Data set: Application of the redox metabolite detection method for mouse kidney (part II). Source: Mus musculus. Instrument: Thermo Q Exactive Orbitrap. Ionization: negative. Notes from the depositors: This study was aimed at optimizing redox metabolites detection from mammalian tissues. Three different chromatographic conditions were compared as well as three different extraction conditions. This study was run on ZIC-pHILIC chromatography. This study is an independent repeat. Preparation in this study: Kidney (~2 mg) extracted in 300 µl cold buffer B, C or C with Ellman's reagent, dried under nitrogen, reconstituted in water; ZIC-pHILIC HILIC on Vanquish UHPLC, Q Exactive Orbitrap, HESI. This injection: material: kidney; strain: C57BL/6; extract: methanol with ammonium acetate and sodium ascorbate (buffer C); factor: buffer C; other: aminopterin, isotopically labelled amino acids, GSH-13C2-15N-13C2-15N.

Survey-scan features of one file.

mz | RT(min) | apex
279.233 | 0.13 | 1.3e6
116.960 | 0.20 | 9.7e5
116.929 | 0.23 | 2.1e6
94.981 | 0.35 | 7.1e6
116.929 | 0.38 | 1.7e6
143.108 | 0.63 | 8.6e5
94.981 | 0.70 | 7.5e6
116.928 | 0.70 | 1.3e6
100.986 | 0.75 | 1.1e6
100.986 | 1.00 | 9.9e5
143.108 | 1.00 | 8.2e5
94.981 | 1.03 | 7.4e6
94.981 | 1.23 | 7.6e6
100.986 | 1.28 | 1.1e6
94.981 | 1.50 | 7.4e6
100.986 | 1.58 | 1.0e6
94.981 | 1.70 | 8.1e6
747.521 | 1.75 | 4.6e6
865.508 | 1.75 | 4.5e6
810.533 | 1.75 | 3.1e6
885.554 | 1.75 | 1.8e6
817.506 | 1.75 | 1.6e6
782.502 | 1.75 | 1.4e6
834.532 | 1.75 | 1.3e6
465.304 | 1.75 | 1.2e6
806.502 | 1.75 | 1.2e6
773.538 | 1.75 | 1.0e6
819.521 | 1.75 | 9.5e5
462.257 | 1.75 | 8.3e5
745.505 | 1.75 | 7.9e5
459.294 | 1.77 | 2.5e6
461.249 | 1.77 | 1.1e6
404.761 | 1.78 | 1.1e6
866.561 | 1.82 | 8.3e6
852.582 | 1.82 | 6.3e6
325.184 | 1.82 | 5.9e6
293.179 | 1.82 | 5.2e6
339.200 | 1.82 | 3.2e6
762.513 | 1.82 | 1.2e6
764.528 | 1.82 | 1.2e6
738.510 | 1.82 | 9.9e5
870.591 | 1.82 | 9.1e5
310.283 | 1.82 | 8.2e5
265.148 | 1.84 | 1.8e7
311.169 | 1.84 | 5.1e6
297.153 | 1.84 | 1.7e6
534.489 | 1.84 | 1.3e6
331.264 | 1.84 | 1.2e6
342.247 | 1.84 | 7.8e5
329.249 | 1.85 | 5.2e6
298.943 | 1.85 | 3.4e6
365.164 | 1.85 | 1.1e6
281.248 | 1.87 | 1.4e8
279.233 | 1.87 | 9.2e7
283.264 | 1.87 | 4.1e7
327.233 | 1.87 | 3.2e7
303.233 | 1.87 | 2.4e7
277.217 | 1.87 | 8.0e6
305.248 | 1.87 | 4.4e6
301.217 | 1.87 | 4.1e6
309.280 | 1.87 | 2.8e6
269.248 | 1.87 | 2.5e6
307.264 | 1.87 | 2.1e6
309.174 | 1.87 | 1.2e6
299.259 | 1.87 | 9.2e5
255.233 | 1.89 | 1.7e8
842.561 | 1.90 | 3.2e6
868.571 | 1.90 | 1.9e6
291.160 | 1.90 | 1.3e6
297.243 | 1.90 | 1.2e6
253.217 | 1.92 | 3.4e7
818.559 | 1.92 | 2.9e6
241.217 | 1.92 | 2.7e6
257.240 | 1.92 | 2.5e6
267.233 | 1.92 | 1.7e6
820.574 | 1.92 | 1.5e6
794.560 | 1.92 | 1.4e6
255.247 | 1.92 | 1.1e6
766.544 | 1.92 | 9.6e5
309.207 | 1.92 | 7.8e5
251.201 | 1.94 | 1.1e6
227.202 | 1.95 | 9.5e6
374.245 | 1.95 | 4.0e6
237.186 | 1.95 | 2.1e6
225.186 | 1.95 | 1.7e6
223.170 | 1.95 | 1.5e6
263.129 | 1.95 | 1.4e6
199.170 | 1.97 | 2.6e6
763.566 | 1.99 | 3.3e6
599.321 | 1.99 | 3.0e6
761.550 | 1.99 | 1.6e6
643.291 | 1.99 | 1.1e6
271.227 | 1.99 | 8.3e5
311.223 | 1.99 | 8.1e5
619.291 | 2.02 | 2.0e6
524.278 | 2.04 | 2.9e6
329.191 | 2.07 | 3.2e6
480.310 | 2.07 | 2.0e6
500.278 | 2.07 | 1.9e6
628.328 | 2.07 | 1.4e6
437.268 | 2.07 | 1.3e6
256.101 | 2.07 | 9.9e5
185.155 | 2.07 | 7.8e5
230.997 | 2.08 | 7.4e6
201.023 | 2.09 | 9.0e6
226.145 | 2.09 | 1.3e6
386.212 | 2.09 | 1.1e6
478.294 | 2.09 | 9.9e5
584.358 | 2.11 | 1.0e7
582.343 | 2.11 | 3.1e6
604.326 | 2.11 | 1.2e6
157.123 | 2.11 | 4.6e6
143.108 | 2.11 | 1.9e6
169.123 | 2.11 | 7.7e5
321.044 | 2.13 | 1.8e6
171.139 | 2.14 | 1.1e7
580.327 | 2.14 | 5.0e6
452.279 | 2.14 | 2.0e6
244.155 | 2.14 | 1.2e6
583.346 | 2.14 | 9.3e5
315.175 | 2.16 | 7.9e5
409.236 | 2.16 | 3.8e6
259.112 | 2.16 | 2.8e6
202.091 | 2.16 | 1.8e6
200.129 | 2.16 | 1.1e6
435.252 | 2.16 | 1.1e6
165.041 | 2.16 | 9.9e5
556.327 | 2.18 | 2.9e7
542.346 | 2.19 | 1.2e6
242.176 | 2.26 | 1.2e6
129.092 | 2.31 | 1.6e6
186.114 | 2.31 | 1.4e6
153.019 | 2.33 | 1.9e6
398.102 | 2.33 | 1.5e6
207.012 | 2.38 | 1.1e6
257.176 | 2.38 | 9.5e5
94.981 | 2.41 | 8.0e6
216.124 | 2.41 | 3.5e6
251.086 | 2.41 | 2.1e6
214.054 | 2.41 | 1.4e6
228.124 | 2.41 | 1.0e6
142.070 | 2.41 | 9.4e5
145.077 | 2.41 | 8.6e5
172.098 | 2.43 | 2.2e7
221.037 | 2.43 | 1.8e6
273.091 | 2.43 | 8.4e5
242.140 | 2.45 | 1.1e6
414.096 | 2.45 | 4.0e7
204.067 | 2.45 | 8.5e6
254.698 | 2.45 | 7.6e6
115.076 | 2.45 | 7.5e6
428.112 | 2.45 | 7.2e6
344.036 | 2.45 | 1.9e6
206.082 | 2.45 | 1.5e6
171.103 | 2.45 | 1.4e6
309.101 | 2.45 | 1.4e6
214.109 | 2.45 | 1.3e6
193.035 | 2.45 | 1.2e6
149.061 | 2.45 | 7.8e5
399.086 | 2.47 | 1.0e6
170.082 | 2.48 | 2.9e6
135.056 | 2.48 | 2.1e6
283.049 | 2.50 | 1.2e6
172.991 | 2.53 | 4.1e6
222.026 | 2.60 | 2.9e6
171.012 | 2.60 | 1.0e6
217.065 | 2.68 | 1.3e6
131.071 | 2.72 | 7.7e5
94.981 | 2.75 | 7.8e6
192.067 | 2.75 | 1.9e6
158.082 | 2.80 | 2.6e6
236.048 | 2.80 | 1.8e6
91.022 | 2.80 | 9.8e5
188.986 | 2.87 | 3.5e6
428.112 | 2.87 | 2.4e6
297.098 | 2.87 | 1.6e6
246.992 | 2.87 | 8.8e5
94.981 | 2.90 | 8.3e6
121.029 | 2.97 | 1.8e6
178.051 | 3.00 | 9.4e6
144.030 | 3.00 | 9.1e5
121.030 | 3.07 | 2.1e6
319.140 | 3.07 | 1.8e6
188.093 | 3.07 | 9.6e5
94.981 | 3.14 | 8.2e6
125.036 | 3.19 | 1.3e6
203.050 | 3.22 | 3.0e6
117.056 | 3.22 | 2.1e6
121.041 | 3.24 | 9.8e6
146.028 | 3.27 | 2.4e6
99.009 | 3.27 | 9.0e5
94.981 | 3.29 | 8.1e6
144.067 | 3.29 | 5.9e6
176.039 | 3.29 | 9.9e5
220.029 | 3.32 | 2.1e6
404.193 | 3.34 | 1.6e6
134.047 | 3.36 | 1.1e6
87.045 | 3.39 | 1.0e6
183.066 | 3.44 | 9.3e5
204.034 | 3.44 | 8.5e5
